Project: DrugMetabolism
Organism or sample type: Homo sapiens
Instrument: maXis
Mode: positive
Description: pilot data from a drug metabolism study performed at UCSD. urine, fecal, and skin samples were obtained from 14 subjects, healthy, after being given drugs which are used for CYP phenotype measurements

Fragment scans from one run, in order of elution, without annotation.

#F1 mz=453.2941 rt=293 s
mass/charge    height
=============================
85.103         1
89.053         3
99.114         2
113.129        2
133.086        4
146.090        1
147.096        1
167.088        1
177.111        4
189.162        1
199.129        1
227.233        1
232.134        2
279.211        1
329.170        1
331.176        1
351.195        1
351.711        1
363.217        1
369.175        1
385.194        1
392.136        1
392.983        1
415.253        1
417.247        2
437.224        1
442.309        2
450.284        2
450.763        1
451.285        1
453.294        100

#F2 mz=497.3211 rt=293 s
mass/charge    height
=============================
83.079         1
85.096         2
89.063         1
99.115         3
129.051        2
133.083        4
134.087        2
144.074        2
164.094        1
188.098        2
210.123        2
219.119        1
229.046        2
251.186        2
254.145        3
276.122        2
276.155        2
279.196        1
289.983        2
297.193        2
346.095        2
348.111        2
391.195        2
395.228        3
421.372        1
443.872        1
479.362        2
486.318        2
486.377        1
494.835        3
497.319        100

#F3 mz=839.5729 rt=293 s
mass/charge    height
=============================
89.055         1
124.080        1
133.081        1
200.072        1
417.074        1
419.256        1
476.070        1
544.312        1
649.226        1
697.432        1
797.309        1
819.590        1
834.324        1
835.626        2
836.617        2
837.425        1
837.625        1
839.569        100

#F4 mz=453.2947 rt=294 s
mass/charge    height
=============================
89.054         3
99.115         1
117.091        1
133.081        3
139.141        1
144.073        1
166.089        2
177.110        1
188.104        2
199.125        1
210.128        1
232.113        1
243.155        1
272.264        1
276.165        1
289.160        1
296.201        1
306.040        1
307.182        1
324.128        1
333.185        1
337.109        1
345.234        1
351.202        2
351.713        2
359.251        1
365.132        1
399.279        1
409.064        1
430.337        1
442.286        2
445.321        1
450.292        1
450.788        1
451.290        1
453.293        100

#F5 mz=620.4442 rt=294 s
mass/charge    height
=============================
204.971        2
229.921        2
245.936        3
247.932        2
254.924        2
267.938        3
269.937        2
285.951        2
287.949        3
289.945        3
290.009        2
290.921        2
291.938        2
321.243        3
329.957        2
331.956        5
332.935        2
333.947        2
351.961        4
353.957        2
373.972        3
393.966        8
394.965        2
413.977        6
415.974        2
455.989        4
457.991        2
475.994        5
476.996        2
477.986        9
540.005        28
541.002        2
558.016        10
559.020        2
618.498        2
620.443        100

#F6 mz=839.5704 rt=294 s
mass/charge    height
=============================
89.059         1
90.058         1
131.060        1
133.086        1
177.114        1
337.109        1
341.283        1
373.037        1
393.290        1
449.349        1
498.311        1
624.010        1
674.376        1
719.909        1
739.273        1
779.063        1
780.806        1
803.035        1
818.584        1
835.622        2
836.617        2
837.543        1
839.569        100

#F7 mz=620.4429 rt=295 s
mass/charge    height
=============================
245.936        2
246.917        2
247.930        2
248.979        1
267.939        2
269.933        2
274.933        1
285.952        1
287.945        3
288.928        1
289.942        3
290.931        1
311.947        3
331.953        5
349.966        2
351.954        2
353.957        2
393.972        5
411.978        2
413.982        5
415.973        2
455.982        2
457.987        1
475.996        7
477.987        11
539.950        2
540.004        23
541.011        3
558.018        10
620.443        100

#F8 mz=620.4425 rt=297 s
mass/charge    height
=============================
245.934        2
247.933        2
274.932        2
287.945        2
289.940        3
311.949        3
331.950        3
351.953        2
393.971        3
411.985        1
413.981        2
415.969        3
455.988        3
457.980        2
475.991        4
477.990        7
540.008        18
541.006        3
558.017        8
620.442        100

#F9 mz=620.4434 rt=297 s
mass/charge    height
=============================
245.935        2
247.929        2
274.928        2
289.945        2
331.953        3
393.973        4
413.971        2
455.993        4
475.994        3
477.987        5
540.006        14
541.005        2
558.016        5
620.442        100

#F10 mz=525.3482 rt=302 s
mass/charge    height
=============================
87.041         5
89.055         36
117.088        9
133.081        30
155.011        15
155.095        10
163.148        5
175.133        5
177.111        19
221.137        9
227.234        4
231.003        6
239.155        10
283.172        5
283.286        6
315.283        11
316.284        8
327.198        58
328.201        16
341.173        6
371.025        8
403.346        12
459.818        5
465.397        5
485.345        4
487.996        5
509.405        100
510.409        16
511.423        11
513.294        6
522.401        9
522.601        7
523.335        5
523.393        5
523.595        13
525.351        70

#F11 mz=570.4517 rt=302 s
mass/charge    height
=============================
89.057         14
111.122        6
117.086        6
124.995        7
131.063        8
133.083        54
141.161        11
164.914        6
177.110        38
178.115        5
179.147        9
181.188        5
183.207        5
192.982        6
214.119        5
227.233        9
239.149        7
240.198        6
265.989        7
271.266        7
279.078        5
292.144        5
315.289        8
327.183        5
327.205        6
337.122        16
365.136        6
371.226        26
372.165        5
372.214        5
465.364        5
527.273        5
553.429        48
554.438        26
555.443        8
570.458        100

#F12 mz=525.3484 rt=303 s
mass/charge    height
=============================
83.084         11
89.056         6
99.114         5
131.071        5
133.082        32
177.113        24
183.210        12
186.121        6
215.158        5
237.218        5
239.121        5
282.281        4
283.177        5
284.162        7
285.273        5
297.129        5
327.168        8
327.201        37
328.208        5
350.360        5
359.311        5
366.141        6
419.960        6
420.922        5
465.234        5
477.844        6
491.348        5
492.292        5
509.405        79
510.412        26
511.419        6
512.266        6
514.752        5
515.809        6
522.595        15
525.356        100
